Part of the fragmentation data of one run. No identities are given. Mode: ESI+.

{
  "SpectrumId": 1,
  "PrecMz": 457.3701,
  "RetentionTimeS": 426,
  "productMz": [109.0979, 118.0758, 161.1385, 173.1372, 197.0749, 200.1531, 201.1222, 204.1453, 219.2106, 223.1326, 224.1517, 229.1552, 269.1823, 294.2302, 311.2252, 321.0594, 325.2584, 327.2188, 391.3258, 412.3148, 421.3509, 422.3540, 437.3500, 438.3471, 439.3539, 440.3587, 441.3535, 455.3516],
  "abundance": [4, 5, 4, 7, 5, 6, 6, 5, 5, 5, 5, 4, 5, 4, 5, 7, 6, 4, 6, 4, 30, 7, 5, 10, 41, 11, 4, 100]
}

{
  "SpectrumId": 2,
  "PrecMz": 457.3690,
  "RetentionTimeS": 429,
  "productMz": [142.0800, 147.1100, 154.0921, 165.0431, 169.1055, 175.1135, 175.1349, 177.1550, 187.1443, 194.1188, 210.1324, 215.1373, 231.0752, 240.1792, 259.2075, 301.2121, 313.2525, 315.1921, 403.3340, 409.3300, 421.3534, 437.3442, 439.3206, 439.3559, 439.4135, 455.3123, 455.3553, 457.3633],
  "abundance": [8, 7, 10, 9, 8, 9, 8, 9, 7, 9, 8, 7, 9, 7, 13, 7, 7, 7, 7, 9, 29, 9, 22, 19, 9, 8, 45, 100]
}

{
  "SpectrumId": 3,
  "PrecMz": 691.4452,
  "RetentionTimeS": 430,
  "productMz": [123.1163, 145.0607, 183.0818, 184.0695, 198.0713, 222.9663, 261.2287, 284.1387, 300.9324, 303.1461, 313.1973, 465.3685, 482.0502, 509.2308, 533.3813, 559.2554, 611.3685, 629.4249, 641.2173, 678.0035, 687.5228, 689.0415, 689.4521, 689.7801, 691.4407],
  "abundance": [6, 5, 6, 5, 7, 9, 6, 5, 7, 12, 6, 6, 8, 6, 5, 6, 6, 5, 5, 7, 6, 5, 5, 5, 100]
}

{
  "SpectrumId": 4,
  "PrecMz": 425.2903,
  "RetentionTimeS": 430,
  "productMz": [93.0721, 109.0988, 135.1156, 147.1141, 153.1188, 181.0846, 188.1197, 243.1871, 261.1800, 281.2247, 371.7368, 409.0705, 423.2891, 423.3550, 425.2859],
  "abundance": [9, 6, 6, 7, 7, 8, 8, 7, 6, 12, 6, 6, 9, 8, 100]
}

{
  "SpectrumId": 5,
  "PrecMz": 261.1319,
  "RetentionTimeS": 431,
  "productMz": [119.0225, 124.0348, 135.1187, 138.0750, 193.1324, 203.0552, 225.1402, 232.9961, 245.0831, 261.1335],
  "abundance": [7, 5, 6, 10, 10, 5, 6, 9, 6, 100]
}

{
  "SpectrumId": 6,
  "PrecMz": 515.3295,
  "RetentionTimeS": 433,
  "productMz": [139.0768, 165.1297, 203.0509, 247.0546, 266.9349, 297.2345, 366.7509, 387.2657, 393.3423, 409.1639, 420.2105, 431.2995, 471.3561, 472.3427, 475.3197, 488.2507, 495.3645, 503.7551, 512.3284, 513.6506, 515.3349],
  "abundance": [9, 7, 7, 8, 5, 6, 13, 7, 7, 7, 6, 7, 7, 8, 8, 7, 9, 9, 7, 9, 100]
}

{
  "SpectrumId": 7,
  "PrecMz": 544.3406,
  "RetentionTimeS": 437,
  "productMz": [154.9749, 166.0845, 168.0725, 177.1082, 190.9909, 245.1318, 309.2013, 313.3209, 341.2592, 344.2278, 344.7511, 355.1821, 447.1779, 465.2975, 476.2846, 485.2325, 489.2614, 492.0271, 506.2540, 507.2885, 514.9999, 523.2908, 530.4114, 532.5217, 537.3553, 541.4008, 542.4587, 544.3437],
  "abundance": [13, 13, 9, 19, 12, 12, 10, 9, 9, 12, 14, 10, 10, 15, 10, 13, 12, 11, 12, 11, 11, 9, 10, 13, 12, 10, 10, 100]
}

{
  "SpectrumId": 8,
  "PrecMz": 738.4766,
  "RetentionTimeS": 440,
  "productMz": [151.9787, 177.1139, 196.1254, 199.1247, 207.0510, 231.0515, 250.9722, 283.2696, 313.3169, 314.3030, 328.1629, 350.9857, 355.7819, 366.2744, 403.2220, 483.3875, 544.3442, 564.6454, 574.4644, 575.9880, 577.3400, 618.7516, 704.1862, 735.4401, 735.5361, 735.9798, 736.4976, 738.4733],
  "abundance": [6, 11, 5, 5, 4, 5, 6, 9, 5, 4, 5, 5, 5, 7, 4, 5, 5, 7, 5, 6, 9, 5, 6, 7, 11, 11, 8, 100]
}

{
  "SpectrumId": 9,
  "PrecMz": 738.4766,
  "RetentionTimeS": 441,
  "productMz": [133.0799, 146.0871, 178.1199, 201.1114, 228.1458, 229.1233, 294.9527, 298.1575, 304.8687, 311.7435, 328.1610, 391.2137, 483.3692, 503.2822, 538.4581, 543.2483, 563.0260, 648.8588, 699.4283, 705.4692, 722.3658, 722.5474, 727.4617, 735.4620, 735.9768, 736.4443, 736.5273, 738.4756],
  "abundance": [8, 5, 7, 7, 6, 6, 5, 5, 6, 9, 10, 6, 5, 5, 7, 6, 7, 7, 9, 8, 5, 6, 8, 12, 5, 8, 6, 100]
}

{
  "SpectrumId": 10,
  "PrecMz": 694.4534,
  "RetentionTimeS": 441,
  "productMz": [132.0318, 175.1063, 219.1249, 221.1361, 229.1644, 247.1304, 254.9678, 265.1600, 287.1280, 295.0801, 358.3422, 364.7121, 365.2863, 369.2835, 473.2953, 475.1552, 487.2293, 518.9554, 567.4208, 577.4774, 638.4653, 643.4098, 683.4437, 683.9650, 691.4589, 691.5195, 692.2138, 694.4482],
  "abundance": [6, 9, 8, 5, 9, 8, 7, 14, 6, 7, 7, 7, 6, 6, 6, 6, 7, 6, 6, 7, 6, 7, 6, 8, 6, 6, 6, 100]
}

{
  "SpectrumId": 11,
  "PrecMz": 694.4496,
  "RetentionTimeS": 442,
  "productMz": [119.0803, 131.0681, 221.0185, 221.1390, 223.1250, 224.1617, 253.1655, 265.1598, 313.3094, 327.2095, 352.1905, 360.9903, 377.3494, 437.0328, 467.3474, 516.2880, 524.3802, 541.3274, 567.7173, 569.3199, 582.3468, 651.3611, 691.4482, 691.5375, 691.7515, 691.9746, 692.4967, 694.4484],
  "abundance": [5, 5, 5, 8, 7, 3, 5, 5, 3, 4, 4, 6, 4, 4, 4, 3, 4, 7, 4, 4, 4, 5, 8, 3, 3, 12, 5, 100]
}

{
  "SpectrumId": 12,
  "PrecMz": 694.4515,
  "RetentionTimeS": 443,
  "productMz": [87.0457, 89.0591, 99.1197, 133.0931, 177.1065, 208.1230, 224.0800, 232.1354, 243.0847, 243.1548, 265.1603, 309.1917, 365.2282, 375.2483, 390.3327, 400.2812, 468.2910, 520.8794, 542.9509, 636.8762, 647.2504, 653.4144, 673.4498, 683.4553, 691.4536, 691.9597, 692.4795, 694.4459],
  "abundance": [4, 5, 2, 3, 3, 3, 3, 4, 4, 3, 3, 4, 3, 3, 3, 3, 2, 3, 2, 3, 3, 3, 4, 3, 6, 7, 6, 100]
}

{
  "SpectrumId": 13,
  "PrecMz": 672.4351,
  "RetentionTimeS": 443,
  "productMz": [89.0578, 221.1433, 231.1139, 247.1309, 259.1339, 314.9964, 333.1823, 338.2274, 377.2106, 399.2913, 426.4461, 449.1995, 449.2587, 460.1907, 497.3547, 561.3378, 563.2896, 563.4105, 615.4346, 623.0415, 634.8871, 640.4460, 652.4009, 660.5667, 669.4326, 669.9588, 670.4651, 672.4329],
  "abundance": [3, 4, 4, 3, 3, 3, 4, 4, 4, 6, 4, 3, 3, 4, 3, 4, 3, 3, 4, 3, 4, 4, 3, 4, 5, 11, 10, 100]
}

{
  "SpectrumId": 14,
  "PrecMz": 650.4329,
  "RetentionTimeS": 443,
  "productMz": [89.0535, 127.1514, 133.0892, 146.0932, 177.1088, 185.9701, 188.1030, 206.9002, 221.1418, 226.2495, 239.1914, 243.1457, 293.1637, 312.2105, 397.0023, 410.3834, 427.2762, 433.3366, 439.3978, 509.3845, 540.9954, 587.3965, 617.2077, 647.3875, 647.4608, 647.4995, 648.4340, 648.4827],
  "abundance": [85, 59, 41, 61, 100, 54, 72, 61, 48, 46, 72, 59, 52, 43, 61, 46, 63, 63, 61, 46, 52, 43, 41, 46, 65, 46, 76, 63]
}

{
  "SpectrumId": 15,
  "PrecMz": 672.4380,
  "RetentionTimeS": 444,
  "productMz": [89.0631, 97.0888, 133.0894, 139.0761, 177.1122, 196.8661, 198.9744, 283.1839, 289.2326, 305.2220, 407.2791, 463.2495, 465.3378, 575.3077, 576.4735, 603.4606, 615.2651, 615.4254, 625.4521, 651.9855, 662.8356, 669.2843, 669.5304, 669.9211, 669.9567, 670.2002, 670.4423, 672.4327],
  "abundance": [4, 4, 8, 3, 8, 3, 5, 4, 4, 4, 4, 6, 4, 5, 5, 4, 3, 4, 3, 5, 4, 4, 4, 6, 8, 4, 13, 100]
}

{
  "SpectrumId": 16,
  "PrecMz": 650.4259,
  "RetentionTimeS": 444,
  "productMz": [107.0693, 111.1221, 133.0992, 155.1013, 177.1073, 184.0753, 223.1359, 236.0855, 265.1679, 311.2614, 313.3089, 314.3127, 322.2462, 329.1640, 333.1894, 349.1966, 355.2736, 377.8257, 479.2912, 538.2988, 592.3522, 593.0280, 640.4270, 647.4280, 647.9367, 648.4376, 648.4975, 650.4229],
  "abundance": [4, 5, 4, 4, 4, 6, 3, 3, 4, 5, 4, 4, 3, 3, 3, 3, 3, 3, 2, 3, 3, 2, 3, 7, 5, 10, 3, 100]
}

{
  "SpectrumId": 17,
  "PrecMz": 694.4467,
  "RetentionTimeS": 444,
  "productMz": [97.0611, 100.9477, 141.0932, 155.0944, 184.0694, 185.1319, 227.1241, 233.1447, 298.1638, 359.2092, 398.2939, 400.7179, 442.0236, 466.0732, 469.3545, 474.2894, 518.2123, 518.3133, 520.2620, 595.0633, 597.3250, 612.3018, 614.2672, 656.3019, 684.4641, 691.9749, 692.4475, 694.4510],
  "abundance": [5, 5, 3, 5, 5, 4, 6, 7, 5, 4, 7, 4, 4, 4, 4, 5, 8, 4, 4, 4, 5, 4, 4, 6, 6, 10, 6, 100]
}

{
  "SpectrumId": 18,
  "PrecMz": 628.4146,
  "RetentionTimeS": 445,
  "productMz": [131.0693, 133.0863, 155.0990, 200.1532, 203.1783, 251.0826, 252.1896, 255.1476, 273.0100, 296.2125, 309.2972, 310.1883, 329.1530, 333.1841, 357.2437, 361.2822, 423.3409, 433.2611, 436.1526, 451.3531, 467.3300, 538.0762, 611.4271, 617.9102, 625.3639, 625.4210, 625.9698, 628.4089],
  "abundance": [3, 9, 4, 3, 3, 3, 5, 4, 3, 4, 5, 3, 3, 4, 3, 4, 3, 3, 4, 3, 3, 5, 5, 3, 5, 6, 4, 100]
}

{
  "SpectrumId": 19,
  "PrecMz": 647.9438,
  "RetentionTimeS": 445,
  "productMz": [99.1108, 155.1032, 155.1521, 175.0927, 185.0389, 211.1026, 225.1357, 232.1364, 263.0249, 264.8690, 283.2455, 294.2070, 309.1884, 344.2432, 411.2946, 455.3327, 467.3437, 468.2852, 480.0220, 482.3735, 513.3463, 589.4432, 613.3363, 639.9294, 643.5165, 645.3976, 646.1003, 647.9446],
  "abundance": [23, 36, 30, 22, 25, 20, 21, 25, 30, 21, 23, 52, 24, 34, 24, 36, 22, 32, 22, 21, 23, 24, 28, 27, 24, 26, 21, 100]
}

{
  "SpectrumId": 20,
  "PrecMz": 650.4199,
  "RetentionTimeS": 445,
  "productMz": [89.0508, 125.0884, 133.0820, 163.0723, 177.1124, 189.1252, 196.0700, 196.8670, 199.1250, 210.1125, 221.1414, 243.1539, 252.1512, 261.2109, 263.1298, 312.2268, 313.3150, 372.2552, 397.1374, 432.2990, 445.2737, 458.9979, 599.3683, 631.3901, 647.4307, 647.9501, 648.4605, 650.4224],
  "abundance": [5, 4, 6, 5, 13, 6, 5, 4, 6, 5, 6, 6, 6, 6, 4, 5, 4, 6, 4, 5, 4, 4, 6, 5, 10, 25, 14, 100]
}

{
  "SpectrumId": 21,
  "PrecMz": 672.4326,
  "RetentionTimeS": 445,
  "productMz": [159.1147, 169.1899, 195.1409, 199.1129, 203.0356, 216.0571, 280.2040, 357.0262, 359.2596, 451.3204, 475.3851, 493.2987, 511.3336, 528.3259, 540.3477, 615.4318, 616.4295, 632.4620, 658.3771, 661.4548, 662.4421, 669.9332, 672.4357],
  "abundance": [6, 4, 5, 5, 6, 6, 6, 4, 4, 6, 5, 5, 6, 6, 4, 7, 4, 4, 4, 13, 5, 4, 100]
}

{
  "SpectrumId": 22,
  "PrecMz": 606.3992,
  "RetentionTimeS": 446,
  "productMz": [80.9357, 97.1076, 121.0645, 145.0981, 175.0630, 197.1427, 199.1068, 199.1256, 210.1128, 215.1278, 253.1445, 312.9534, 331.1706, 358.3337, 367.3040, 398.2533, 421.2679, 483.2906, 505.2972, 580.5417, 588.4451, 598.1484, 603.1959, 603.3239, 603.3799, 603.4523, 603.9001, 606.3950],
  "abundance": [4, 5, 6, 6, 5, 8, 5, 5, 4, 5, 4, 5, 4, 5, 4, 5, 6, 4, 5, 4, 4, 4, 6, 5, 7, 4, 5, 100]
}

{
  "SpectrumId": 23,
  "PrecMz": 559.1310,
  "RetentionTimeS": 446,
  "productMz": [183.0320, 210.0128, 227.0362, 230.1018, 235.1332, 265.1534, 285.0117, 286.0128, 300.0587, 301.0634, 305.1401, 356.0713, 357.0682, 365.3457, 371.1142, 373.1087, 377.2624, 407.2025, 442.0349, 459.2803, 518.2904, 518.3230, 521.2978, 540.3787, 542.3882, 557.1336, 557.4494, 559.1274],
  "abundance": [4, 4, 4, 4, 5, 5, 4, 7, 6, 12, 4, 3, 11, 3, 6, 4, 5, 4, 4, 4, 4, 5, 4, 5, 4, 4, 6, 100]
}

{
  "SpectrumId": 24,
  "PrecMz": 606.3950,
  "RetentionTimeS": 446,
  "productMz": [124.0746, 127.1108, 129.0715, 133.0867, 174.0427, 210.1177, 221.1334, 222.1433, 232.1299, 240.1124, 273.1449, 289.7406, 306.1159, 313.2106, 366.7715, 416.2872, 421.2433, 439.2589, 479.3063, 482.3642, 484.7827, 494.2867, 527.3039, 552.3228, 567.4138, 603.9152, 604.4062, 606.3966],
  "abundance": [3, 4, 4, 3, 5, 4, 5, 4, 5, 3, 3, 3, 3, 5, 4, 5, 5, 5, 3, 3, 3, 3, 3, 5, 4, 7, 7, 100]
}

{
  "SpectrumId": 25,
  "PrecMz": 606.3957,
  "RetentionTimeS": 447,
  "productMz": [89.0572, 102.0639, 125.1325, 127.1560, 136.0833, 155.0848, 169.1930, 188.1044, 210.1138, 221.1350, 263.0566, 276.1770, 345.2628, 422.2367, 432.3317, 472.7981, 487.3730, 537.8428, 571.4247, 582.3586, 585.2266, 587.4031, 595.9089, 603.9282, 604.3673, 604.4135, 604.4510, 606.3963],
  "abundance": [3, 4, 2, 3, 3, 3, 3, 3, 2, 3, 3, 3, 3, 3, 3, 3, 2, 3, 3, 2, 2, 2, 4, 6, 3, 3, 4, 100]
}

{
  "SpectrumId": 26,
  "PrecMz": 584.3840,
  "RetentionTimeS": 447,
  "productMz": [80.9462, 133.0868, 169.0459, 177.0988, 178.1125, 229.1594, 243.1447, 301.2062, 327.2138, 331.3023, 339.3197, 383.3496, 399.3055, 409.2581, 411.2426, 423.3036, 427.1789, 429.1552, 461.2698, 483.3666, 523.3048, 542.2183, 573.3855, 576.9595, 582.1797, 582.4233, 582.4598, 584.3828],
  "abundance": [4, 3, 3, 3, 3, 4, 4, 3, 3, 3, 5, 3, 3, 3, 3, 3, 3, 4, 5, 3, 3, 4, 3, 5, 3, 4, 3, 100]
}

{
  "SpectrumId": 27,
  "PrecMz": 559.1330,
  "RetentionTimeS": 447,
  "productMz": [87.0418, 133.0869, 177.1133, 183.0857, 189.0041, 209.0109, 217.1943, 221.1427, 225.0545, 227.0395, 259.1747, 301.2161, 306.0223, 331.2987, 357.0868, 358.0829, 374.0759, 381.3569, 405.2963, 447.3133, 457.9700, 491.3091, 503.2848, 515.3253, 518.2891, 556.3331, 557.3447, 559.1295],
  "abundance": [8, 11, 6, 5, 8, 5, 6, 9, 8, 6, 5, 6, 5, 7, 6, 7, 5, 8, 7, 6, 6, 5, 5, 5, 5, 5, 5, 100]
}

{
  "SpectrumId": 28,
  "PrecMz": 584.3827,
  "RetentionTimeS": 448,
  "productMz": [115.0392, 125.1312, 133.0853, 134.0893, 137.1273, 144.0758, 168.1078, 171.1011, 177.1120, 184.1382, 188.1003, 200.0179, 239.0481, 258.2612, 261.1419, 269.2163, 355.2311, 377.3674, 411.3182, 413.2832, 507.3018, 545.5956, 573.3927, 581.3806, 581.9105, 582.3643, 582.4210, 584.3833],
  "abundance": [3, 2, 6, 2, 2, 4, 4, 2, 3, 2, 6, 3, 2, 2, 3, 2, 2, 3, 2, 2, 2, 2, 4, 3, 2, 3, 3, 100]
}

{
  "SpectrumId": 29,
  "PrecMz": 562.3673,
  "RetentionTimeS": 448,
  "productMz": [89.0547, 97.1024, 101.0592, 124.0788, 133.0823, 177.1105, 185.9804, 188.1091, 221.1384, 255.2138, 265.1696, 278.7115, 282.2859, 313.3192, 330.2024, 343.1494, 410.7454, 480.3122, 503.3374, 515.3336, 531.9977, 551.3867, 559.1259, 559.3900, 559.4581, 559.5032, 560.1309, 562.3701],
  "abundance": [7, 5, 4, 6, 4, 10, 3, 5, 5, 3, 5, 6, 4, 7, 4, 7, 4, 4, 4, 4, 4, 7, 20, 4, 5, 4, 34, 100]
}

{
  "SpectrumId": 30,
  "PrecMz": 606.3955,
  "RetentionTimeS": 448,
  "productMz": [107.0425, 107.0680, 133.0927, 168.1019, 177.1116, 188.0979, 199.1611, 221.1364, 246.1468, 266.1704, 319.1878, 339.2490, 396.3251, 483.2736, 485.3070, 559.4467, 565.3016, 573.2560, 595.1759, 595.8920, 596.4285, 600.1866, 603.4975, 603.9230, 603.9667, 604.2567, 604.4130, 606.3943],
  "abundance": [5, 3, 3, 3, 8, 3, 3, 3, 3, 4, 3, 3, 3, 3, 3, 4, 3, 3, 3, 4, 3, 4, 4, 9, 4, 3, 14, 100]
}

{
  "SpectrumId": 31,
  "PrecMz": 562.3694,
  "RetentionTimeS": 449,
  "productMz": [85.1048, 89.0623, 90.0642, 101.0597, 238.8608, 253.2199, 254.0296, 254.1416, 289.2411, 292.2565, 322.2430, 384.2512, 395.0334, 406.7397, 439.7570, 478.9308, 549.4216, 552.4194, 552.8679, 558.3426, 559.0850, 559.1288, 559.3992, 560.1282, 560.3620, 560.4006, 560.4398, 562.3702],
  "abundance": [4, 5, 3, 6, 2, 3, 2, 3, 3, 3, 3, 3, 2, 2, 2, 3, 2, 3, 2, 3, 3, 13, 4, 8, 4, 2, 2, 100]
}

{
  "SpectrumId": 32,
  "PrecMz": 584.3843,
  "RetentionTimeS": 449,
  "productMz": [97.0616, 102.0678, 133.0816, 141.1665, 155.0995, 159.1349, 175.1031, 177.1144, 198.8633, 209.1407, 210.1164, 221.1355, 239.2372, 243.1618, 269.1449, 277.1773, 325.1966, 355.2524, 371.9523, 380.7322, 397.0442, 482.3510, 494.8658, 496.3333, 540.8555, 551.3407, 581.9040, 584.3829],
  "abundance": [6, 4, 5, 3, 12, 4, 4, 9, 4, 5, 4, 8, 4, 4, 3, 4, 3, 3, 5, 4, 4, 4, 3, 3, 4, 5, 4, 100]
}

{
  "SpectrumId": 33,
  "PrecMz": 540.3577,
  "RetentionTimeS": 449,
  "productMz": [80.9461, 89.0604, 144.0712, 159.0188, 166.0910, 186.1155, 188.1044, 209.0125, 221.1338, 225.0507, 265.0899, 267.0106, 276.1611, 285.0078, 300.0560, 355.0707, 357.1034, 386.2184, 441.7426, 471.3375, 482.3622, 486.3562, 529.8657, 537.3515, 537.8662, 537.9106, 538.3651, 540.3550],
  "abundance": [9, 5, 6, 5, 8, 5, 8, 6, 8, 6, 6, 6, 7, 8, 4, 7, 6, 5, 5, 4, 7, 10, 6, 5, 5, 5, 7, 100]
}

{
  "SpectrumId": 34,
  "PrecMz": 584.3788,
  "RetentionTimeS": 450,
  "productMz": [114.9273, 133.0859, 153.0896, 155.0977, 159.0071, 177.1143, 183.0633, 186.9946, 210.1141, 216.0949, 217.1072, 254.1413, 267.1600, 268.1800, 276.1535, 301.2165, 329.1724, 484.3770, 521.0161, 524.3629, 540.3532, 545.2675, 561.8713, 573.3613, 573.8849, 582.2578, 582.4141, 584.3816],
  "abundance": [5, 20, 5, 5, 5, 5, 5, 6, 7, 6, 5, 7, 7, 5, 9, 5, 5, 5, 5, 5, 6, 8, 6, 5, 5, 9, 8, 100]
}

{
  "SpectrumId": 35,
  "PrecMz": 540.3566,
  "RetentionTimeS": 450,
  "productMz": [89.0606, 100.9554, 123.1201, 144.0776, 177.1149, 199.1269, 206.0241, 208.0584, 225.0473, 241.1333, 243.1496, 251.1412, 282.2837, 283.1763, 285.2211, 314.1021, 344.7692, 392.2297, 425.1082, 431.0111, 474.8279, 508.8834, 515.3125, 523.2584, 527.2180, 529.8706, 537.3430, 540.3555],
  "abundance": [6, 4, 3, 4, 9, 4, 3, 5, 4, 3, 3, 3, 6, 3, 3, 3, 5, 5, 3, 4, 4, 3, 3, 3, 4, 3, 5, 100]
}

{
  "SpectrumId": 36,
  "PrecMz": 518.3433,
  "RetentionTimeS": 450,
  "productMz": [89.0574, 133.0858, 135.0019, 137.1336, 146.0919, 175.1273, 243.1536, 254.1420, 267.1150, 351.1877, 383.3478, 461.2992, 471.2305, 471.2822, 481.0788, 501.0118, 507.3579, 507.6201, 507.8372, 516.3375, 518.3433],
  "abundance": [6, 5, 4, 3, 5, 3, 4, 5, 3, 3, 4, 3, 4, 3, 3, 4, 6, 4, 5, 4, 100]
}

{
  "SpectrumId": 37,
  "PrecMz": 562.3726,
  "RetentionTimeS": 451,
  "productMz": [89.0612, 117.0705, 164.1097, 168.1077, 189.1015, 199.1239, 235.1297, 266.1702, 292.2529, 293.1368, 317.2101, 373.2109, 377.2205, 382.9743, 393.2364, 439.7477, 450.2786, 455.3006, 481.0912, 505.2953, 524.3533, 526.3787, 551.8779, 559.1342, 559.3766, 560.4173, 560.5218, 562.3702],
  "abundance": [6, 3, 3, 4, 8, 6, 5, 3, 3, 5, 6, 6, 4, 4, 5, 6, 6, 4, 3, 9, 4, 5, 8, 9, 5, 5, 3, 100]
}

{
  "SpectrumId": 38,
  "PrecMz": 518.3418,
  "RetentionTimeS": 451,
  "productMz": [80.0505, 86.1031, 89.0588, 107.0850, 133.0844, 137.1254, 155.0968, 166.0896, 188.1043, 190.1237, 223.1476, 232.1245, 237.1087, 243.1627, 313.2802, 415.3262, 429.1370, 469.3875, 481.2529, 490.1802, 494.8585, 505.1266, 507.8596, 514.2424, 515.3943, 515.8638, 516.3649, 518.3429],
  "abundance": [3, 2, 3, 2, 4, 2, 4, 5, 2, 3, 2, 3, 2, 2, 2, 2, 2, 2, 3, 2, 4, 2, 2, 2, 3, 5, 5, 100]
}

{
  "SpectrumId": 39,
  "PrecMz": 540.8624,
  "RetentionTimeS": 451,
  "productMz": [85.0632, 85.0989, 89.0597, 133.0824, 184.9551, 189.1633, 199.1294, 225.2614, 232.1260, 242.9626, 269.2873, 311.2884, 322.2402, 357.0585, 371.9154, 414.2811, 417.2455, 479.4080, 482.2800, 497.3756, 503.2917, 507.2437, 529.8279, 530.3749, 538.3578, 539.1436, 539.3379, 540.8572],
  "abundance": [8, 7, 14, 7, 10, 7, 10, 6, 6, 6, 8, 7, 7, 6, 6, 5, 8, 9, 9, 6, 9, 8, 5, 5, 7, 6, 5, 100]
}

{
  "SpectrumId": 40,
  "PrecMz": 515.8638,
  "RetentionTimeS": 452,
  "productMz": [81.0694, 89.0580, 134.0861, 134.9998, 141.1621, 205.0196, 218.9572, 242.9639, 249.1485, 263.0540, 263.0897, 265.1098, 277.0955, 349.1752, 366.7651, 386.2471, 421.2382, 422.8284, 457.3251, 481.3796, 495.3637, 496.1023, 497.3076, 505.1574, 507.3517, 509.3152, 512.8380, 513.2941],
  "abundance": [60, 93, 58, 53, 51, 29, 31, 36, 44, 35, 44, 38, 31, 44, 42, 51, 31, 45, 44, 36, 69, 93, 35, 29, 51, 35, 49, 100]
}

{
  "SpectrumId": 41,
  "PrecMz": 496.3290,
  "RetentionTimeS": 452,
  "productMz": [89.0583, 102.0679, 125.0862, 133.0849, 133.9760, 155.0691, 177.1131, 187.1324, 210.1159, 276.1545, 287.7249, 293.1997, 340.2726, 353.9243, 381.3133, 392.2153, 431.3711, 436.7823, 454.2043, 457.3327, 475.3998, 477.3402, 481.2688, 485.3096, 486.3392, 493.3159, 494.3369, 496.3309],
  "abundance": [4, 4, 3, 5, 5, 5, 9, 3, 5, 4, 3, 4, 3, 4, 4, 4, 4, 3, 4, 5, 5, 4, 4, 4, 3, 4, 5, 100]
}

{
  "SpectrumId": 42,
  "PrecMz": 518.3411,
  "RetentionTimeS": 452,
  "productMz": [85.1036, 89.0541, 133.0818, 144.0788, 256.9668, 311.2959, 320.1797, 344.7518, 344.8636, 448.7142, 459.7245, 507.3514, 518.3397],
  "abundance": [5, 7, 11, 4, 4, 4, 4, 6, 4, 5, 3, 4, 100]
}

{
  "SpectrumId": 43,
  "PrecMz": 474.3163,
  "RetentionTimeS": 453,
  "productMz": [109.0950, 123.1134, 133.1048, 145.0951, 146.0959, 147.1170, 155.1787, 177.1139, 235.1371, 274.0966, 285.2267, 286.2675, 307.1762, 322.2426, 337.1396, 371.3448, 399.3540, 406.2104, 419.3285, 426.3691, 427.3588, 441.2944, 463.3226, 464.1217, 471.3156, 471.3510, 472.3506, 474.3168],
  "abundance": [7, 6, 4, 5, 5, 8, 6, 8, 5, 4, 5, 4, 7, 4, 4, 5, 5, 4, 5, 9, 6, 5, 5, 6, 5, 9, 10, 100]
}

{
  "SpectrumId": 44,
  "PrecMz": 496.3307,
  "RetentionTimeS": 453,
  "productMz": [117.0994, 146.0912, 169.0015, 177.1116, 180.1789, 185.1311, 187.0901, 188.1050, 201.0838, 251.1572, 295.1350, 401.3342, 452.2773, 455.3109, 458.0003, 473.9933, 475.4048, 477.3965, 485.3342, 485.8449, 493.3241, 494.3494, 496.3335],
  "abundance": [5, 6, 6, 6, 4, 4, 5, 6, 4, 7, 7, 7, 5, 4, 5, 5, 5, 5, 6, 6, 4, 4, 100]
}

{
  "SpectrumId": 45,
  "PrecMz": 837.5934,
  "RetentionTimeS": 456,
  "productMz": [159.1128, 205.0464, 235.0602, 243.1103, 284.9239, 289.0986, 333.0945, 351.9866, 357.9633, 366.2652, 412.1906, 417.0475, 467.3436, 572.5418, 601.4835, 652.5500, 656.5714, 680.1801, 715.2744, 731.4756, 738.9435, 804.0059, 814.5845, 833.5558, 834.6477, 835.5386, 835.6277, 837.5946],
  "abundance": [3, 2, 3, 3, 2, 4, 2, 4, 2, 2, 2, 3, 3, 2, 3, 3, 5, 2, 2, 2, 2, 2, 3, 2, 3, 3, 3, 100]
}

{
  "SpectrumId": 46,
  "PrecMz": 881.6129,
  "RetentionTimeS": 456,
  "productMz": [80.9473, 218.1082, 305.1318, 312.1953, 315.1985, 321.0185, 355.8829, 379.9277, 386.1674, 408.3521, 411.4066, 441.3212, 455.2611, 495.3374, 496.3272, 506.0764, 525.3264, 551.3613, 604.5163, 791.4279, 841.1226, 879.3549, 879.9420, 880.0652, 881.6218],
  "abundance": [4, 6, 5, 4, 5, 4, 4, 6, 5, 5, 4, 5, 5, 4, 5, 5, 4, 4, 7, 4, 4, 5, 4, 4, 100]
}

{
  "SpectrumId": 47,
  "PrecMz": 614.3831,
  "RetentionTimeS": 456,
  "productMz": [162.9574, 201.0109, 210.1184, 219.1323, 260.9924, 279.1979, 297.2762, 333.1500, 371.1542, 406.2239, 427.3434, 435.3717, 449.3014, 452.3685, 491.4051, 493.2756, 509.3370, 547.2716, 552.6645, 553.3033, 567.0612, 568.3672, 574.9677, 602.3824, 611.3773, 611.4894, 611.9103, 614.3818],
  "abundance": [12, 13, 11, 11, 12, 10, 16, 10, 13, 10, 11, 11, 10, 12, 10, 17, 11, 15, 11, 13, 12, 12, 10, 13, 16, 16, 15, 100]
}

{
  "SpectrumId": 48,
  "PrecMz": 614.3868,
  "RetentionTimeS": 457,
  "productMz": [89.0609, 133.0895, 135.0806, 137.0952, 155.0974, 258.1219, 262.9879, 273.1137, 307.2052, 329.3009, 347.3074, 374.0870, 380.3184, 385.2534, 421.3473, 423.1948, 427.3476, 428.3528, 439.3514, 457.3802, 525.5917, 549.2421, 550.6348, 556.6058, 573.3841, 588.2635, 596.3207, 614.3858],
  "abundance": [7, 6, 7, 7, 9, 7, 7, 7, 4, 5, 7, 6, 7, 7, 4, 5, 10, 9, 4, 5, 13, 5, 7, 8, 9, 6, 5, 100]
}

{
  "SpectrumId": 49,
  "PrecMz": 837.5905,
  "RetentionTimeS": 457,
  "productMz": [161.0843, 184.0707, 217.1169, 252.0189, 287.1096, 303.0746, 335.1391, 401.3259, 439.3658, 467.4904, 481.3546, 482.0678, 483.3388, 513.3384, 552.4526, 563.0923, 576.4603, 649.4827, 650.3823, 651.5411, 652.1321, 652.5426, 719.7623, 721.4570, 726.4765, 795.3019, 835.5338, 837.5899],
  "abundance": [4, 3, 6, 4, 5, 3, 3, 3, 3, 6, 3, 4, 6, 4, 3, 4, 3, 3, 3, 4, 3, 5, 4, 3, 3, 4, 4, 100]
}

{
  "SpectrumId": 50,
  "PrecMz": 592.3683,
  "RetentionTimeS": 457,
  "productMz": [80.9447, 98.0692, 109.1004, 130.0882, 133.0842, 139.0529, 175.1160, 221.1311, 276.0162, 277.2524, 283.2011, 307.1521, 319.1792, 359.2242, 413.3839, 415.3179, 428.3059, 431.3557, 524.3636, 554.3315, 556.3101, 569.2966, 581.8916, 587.6974, 589.0732, 589.3991, 589.8907, 592.3753],
  "abundance": [7, 7, 5, 9, 7, 8, 7, 13, 5, 8, 6, 7, 5, 5, 6, 5, 7, 7, 5, 6, 5, 5, 7, 6, 5, 10, 7, 100]
}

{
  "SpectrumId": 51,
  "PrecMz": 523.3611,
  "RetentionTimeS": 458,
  "productMz": [101.0261, 191.0159, 235.1828, 243.0184, 313.2610, 468.1678, 480.3510, 483.2863, 486.3064, 487.3191, 521.3189, 521.3542, 521.8068, 523.3643],
  "abundance": [5, 5, 6, 6, 5, 6, 5, 5, 7, 8, 4, 11, 5, 100]
}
